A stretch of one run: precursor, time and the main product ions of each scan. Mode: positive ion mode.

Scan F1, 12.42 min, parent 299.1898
159.1163/100; 145.1010/85; 169.1012/83;
253.1943/76; 211.1462/67; 225.1287/58;
197.1311/51; 223.1485/50; 239.1443/45;
221.1330/43; 157.1011/41; 119.0851/37;
263.1777/37; 183.1160/35; 81.0690/31;
105.0696/29; 243.1742/28; 281.1922/27;
137.0596/26; 207.1169/22; 131.0850/21;
171.1170/21

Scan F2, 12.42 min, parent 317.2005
159.1162/100; 211.1476/85; 225.1275/85;
189.1640/83; 169.1014/82; 81.0696/72;
137.0593/71; 263.1793/66; 253.1947/64;
145.1012/60; 119.0854/53; 223.1474/40;
221.1325/37; 105.0698/35; 281.1892/32;
197.1320/32; 95.0855/31; 187.1472/26;
157.1012/25; 133.1011/23; 239.1432/23;
207.1178/22

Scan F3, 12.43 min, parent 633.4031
299.2002/100; 281.1893/65; 253.1935/36;
317.2092/35; 263.1786/32; 137.0598/25;
300.2049/21; 189.1646/15; 579.3820/14;
211.1474/14; 297.1880/13; 282.1955/13;
597.3931/12; 279.1733/10; 159.1165/9;
487.3526/8; 187.1469/8; 315.1947/8;
598.3929/8; 318.2151/7; 580.3919/7;
264.1820/7

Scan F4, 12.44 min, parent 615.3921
137.0596/100; 299.1997/85; 297.1834/53;
579.3810/40; 281.1890/35; 597.3906/30;
279.1709/26; 187.1473/24; 253.1950/23;
300.2050/19; 325.2138/19; 487.3515/17;
580.3833/17; 263.1806/16; 215.1436/16;
598.3981/16; 301.2157/15; 159.1185/14;
211.1481/14; 161.1312/12; 298.1890/11;
189.1640/11

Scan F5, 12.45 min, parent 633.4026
299.1993/100; 281.1900/53; 317.2102/33;
253.1953/32; 263.1794/28; 300.2037/23;
137.0603/20; 297.1846/18; 189.1637/16;
315.1955/15; 282.1922/12; 579.3795/11;
597.3961/10; 211.1457/9; 279.1718/8;
333.2077/7; 318.2151/6; 298.1854/6;
316.1971/6; 598.3936/6; 487.3521/6;
271.2110/5

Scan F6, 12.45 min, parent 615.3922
137.0596/100; 299.1982/96; 579.3830/51;
297.1848/47; 281.1877/45; 597.3898/32;
487.3532/30; 580.3799/24; 300.2007/22;
279.1733/22; 253.1954/22; 187.1488/22;
211.1470/20; 325.2156/19; 159.1163/18;
263.1824/17; 301.2168/16; 189.1604/15;
201.1631/13; 459.3294/13; 215.1424/13;
298.1917/13

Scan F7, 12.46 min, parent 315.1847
159.1172/100; 137.0594/95; 225.1272/94;
211.1476/91; 169.1010/90; 189.1634/78;
81.0693/78; 263.1796/75; 145.1012/68;
253.1942/66; 119.0853/59; 221.1324/48;
223.1486/45; 197.1311/41; 95.0858/37;
105.0704/36; 281.1887/36; 157.1014/32;
107.0855/31; 121.1014/28; 207.1166/28;
187.1480/27

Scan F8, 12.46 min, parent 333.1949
137.0595/100; 215.1434/88; 145.1012/81;
243.1375/67; 113.0231/65; 97.0282/57;
135.0800/55; 297.1850/44; 201.0909/43;
81.0700/42; 197.1325/39; 161.1316/38;
119.0848/37; 107.0853/37; 217.1576/37;
105.0704/33; 269.1895/33; 147.1161/32;
95.0859/31; 225.1261/31; 175.1117/28;
159.1153/25

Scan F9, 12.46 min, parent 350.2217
137.0597/100; 189.1635/71; 297.1860/68;
243.1384/65; 315.1971/62; 145.1013/53;
215.1443/44; 225.1266/39; 269.1868/38;
217.1589/37; 113.0236/36; 159.1173/33;
203.1790/32; 119.0853/30; 161.1336/30;
279.1707/28; 81.0691/25; 263.1789/24;
97.0281/24; 135.0797/24; 147.1173/23;
105.0704/22

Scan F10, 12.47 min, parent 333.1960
137.0601/100; 215.1424/96; 145.1011/84;
243.1380/72; 135.0803/61; 113.0231/59;
97.0283/58; 201.0904/46; 107.0853/45;
81.0699/44; 297.1863/42; 161.1323/40;
197.1324/37; 105.0702/36; 147.1166/36;
119.0849/34; 217.1592/32; 175.1107/31;
95.0854/30; 225.1285/30; 269.1909/30;
199.1485/25

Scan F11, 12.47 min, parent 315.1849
159.1165/100; 137.0595/98; 225.1267/94;
211.1469/87; 169.1013/85; 81.0694/78;
145.1012/75; 189.1637/75; 263.1785/69;
119.0854/67; 253.1950/62; 221.1314/47;
223.1478/43; 105.0692/40; 135.0807/40;
197.1322/37; 95.0858/37; 107.0850/34;
281.1901/30; 187.1471/28; 121.1006/27;
157.1020/27

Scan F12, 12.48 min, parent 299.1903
159.1162/100; 253.1945/75; 169.1014/74;
145.1011/72; 225.1269/58; 211.1473/56;
157.1005/46; 223.1472/45; 221.1297/44;
197.1314/41; 239.1425/41; 263.1766/37;
119.0844/36; 183.1172/36; 225.1573/32;
95.0863/27; 81.0687/24; 281.1904/22;
131.0856/21; 105.0704/21; 207.1158/21;
201.1629/19

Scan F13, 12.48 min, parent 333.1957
137.0596/100; 215.1425/98; 145.1012/92;
243.1376/71; 113.0231/69; 135.0805/57;
97.0285/56; 297.1837/45; 201.0902/44;
81.0699/42; 107.0852/41; 197.1313/40;
105.0698/38; 217.1586/36; 161.1323/35;
119.0857/34; 95.0853/33; 147.1164/32;
225.1264/32; 269.1897/31; 175.1113/29;
187.0750/25

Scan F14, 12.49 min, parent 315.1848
137.0599/100; 225.1275/89; 159.1168/89;
169.1014/79; 81.0691/77; 211.1480/76;
189.1636/66; 119.0857/64; 263.1795/64;
145.1020/62; 253.1952/55; 135.0801/48;
95.0852/46; 221.1315/41; 197.1322/39;
105.0695/38; 223.1472/38; 157.1006/34;
281.1898/32; 107.0857/32; 187.1458/31;
121.1013/29

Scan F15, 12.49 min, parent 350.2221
315.1944/100; 137.0594/97; 297.1842/94;
215.1416/92; 243.1375/82; 145.1009/78;
217.1576/69; 161.1322/55; 113.0230/48;
201.0898/40; 147.1157/40; 225.1278/40;
189.1630/38; 97.0289/35; 81.0700/32;
279.1750/32; 269.1895/31; 203.1766/30;
107.0856/30; 105.0676/30; 316.1967/25;
135.0805/24

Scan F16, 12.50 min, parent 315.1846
137.0597/100; 159.1161/88; 225.1281/77;
81.0696/76; 211.1482/75; 169.1021/69;
189.1628/62; 135.0794/59; 119.0853/58;
145.1014/57; 263.1795/54; 253.1938/52;
107.0856/44; 105.0697/43; 95.0853/38;
187.1470/36; 197.1329/36; 221.1327/34;
223.1474/31; 157.1021/30; 281.1888/28;
109.1011/28

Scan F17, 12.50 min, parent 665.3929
315.1949/100; 333.2054/42; 316.1983/20;
297.1849/19; 205.1586/10; 334.2092/9;
201.0907/6; 219.1021/4; 298.1867/3;
243.1379/3; 269.1902/3; 317.2029/3;
161.1313/2

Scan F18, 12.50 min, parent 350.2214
315.1957/100; 243.1385/96; 137.0591/91;
297.1831/81; 215.1431/80; 145.1013/74;
217.1573/60; 97.0285/48; 113.0229/44;
161.1332/43; 203.1788/42; 201.0919/40;
189.1630/39; 269.1881/35; 147.1166/34;
225.1264/32; 107.0853/31; 95.0849/30;
279.1709/29; 81.0702/27; 163.0723/26;
119.0855/25

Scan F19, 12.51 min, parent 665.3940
315.1949/100; 333.2053/43; 316.1989/20;
297.1853/17; 334.2083/10; 205.1591/10;
201.0907/6; 219.1007/4; 243.1389/4;
298.1872/3; 217.1579/2; 317.2060/2;
269.1902/2

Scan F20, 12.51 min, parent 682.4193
333.2053/100; 350.2324/27; 334.2098/21;
315.1954/20; 351.2359/6; 316.1985/4;
335.2128/2

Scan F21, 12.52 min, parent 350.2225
315.1952/100; 297.1842/99; 243.1381/97;
137.0596/77; 215.1430/70; 145.1008/67;
217.1590/56; 203.1788/42; 161.1333/38;
201.0919/35; 225.1287/34; 113.0233/33;
269.1906/33; 279.1751/32; 147.1166/31;
97.0285/26; 316.2020/25; 135.0805/24;
107.0839/24; 105.0699/24; 189.1657/22;
95.0856/22

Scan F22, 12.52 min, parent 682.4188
333.2054/100; 350.2313/27; 315.1946/21;
334.2094/19; 351.2355/5; 316.1967/3;
335.2138/3

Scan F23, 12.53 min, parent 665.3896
315.1949/100; 333.2056/47; 316.1998/19;
297.1844/18; 205.1595/9; 334.2085/9;
201.0901/6; 243.1378/3; 317.2056/3;
219.1019/3; 298.1891/3; 269.1903/2;
217.1591/2

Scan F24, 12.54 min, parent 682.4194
333.2059/100; 350.2319/28; 334.2099/20;
315.1960/19; 351.2341/6; 316.1997/4;
335.2154/3

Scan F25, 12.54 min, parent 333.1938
215.1430/100; 145.1012/92; 243.1375/88;
137.0591/74; 113.0236/67; 97.0286/59;
107.0849/44; 297.1840/43; 217.1583/42;
135.0799/41; 197.1325/39; 81.0698/38;
147.1163/37; 105.0708/37; 225.1264/37;
201.0901/34; 119.0859/32; 95.0862/31;
161.1324/31; 269.1882/27; 199.1485/25;
175.1101/24

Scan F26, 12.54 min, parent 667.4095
315.1947/100; 333.2051/56; 317.2111/31;
316.1976/30; 299.2003/18; 334.2086/17;
297.1853/17; 335.2196/12; 205.1607/11;
318.2117/6; 243.1371/6; 201.0921/6;
298.1883/5; 219.1020/4; 217.1591/4;
300.2012/3; 271.2030/3; 206.1654/3;
161.1339/3; 281.1890/2; 269.1881/2;
203.1792/2

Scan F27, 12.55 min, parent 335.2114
145.1011/100; 215.1430/86; 113.0227/77;
243.1376/76; 137.0591/66; 97.0284/61;
105.0695/59; 147.1168/59; 135.0799/58;
197.1309/55; 175.1111/52; 161.1317/52;
119.0845/50; 107.0866/50; 187.1458/47;
225.1258/44; 81.0701/41; 95.0862/40;
199.1477/39; 109.1006/36; 133.1012/35;
216.1468/35

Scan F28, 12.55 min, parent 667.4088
315.1949/100; 317.2107/64; 333.2054/57;
299.1997/34; 316.1986/29; 335.2209/23;
334.2093/18; 297.1839/16; 318.2137/12;
205.1587/11; 300.2058/7; 201.0889/6;
243.1376/5; 298.1894/5; 271.2050/5;
219.1018/4; 281.1898/4; 336.2266/4;
289.2151/3; 206.1611/3; 217.1599/3;
203.1787/3

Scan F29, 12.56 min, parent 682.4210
333.2050/100; 350.2314/27; 334.2097/19;
315.1946/18; 335.2183/7; 351.2362/4;
317.2088/4; 316.1996/3; 352.2471/2

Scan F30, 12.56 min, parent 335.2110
215.1422/100; 145.1007/96; 175.1104/78;
187.1472/71; 107.0850/69; 161.1320/67;
243.1376/65; 119.0849/62; 137.0598/58;
147.1183/57; 109.1011/57; 105.0697/56;
271.2062/55; 205.1576/54; 135.0807/54;
159.1166/53; 225.1284/53; 121.1011/52;
95.0864/51; 139.0759/47; 97.0280/46;
113.0236/46

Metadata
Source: Eremophila clarkei
Instrument: micrOTOF-Q II
Run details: material: leaf extract; setting: eremean; phylogenetic clade: h12
Dataset: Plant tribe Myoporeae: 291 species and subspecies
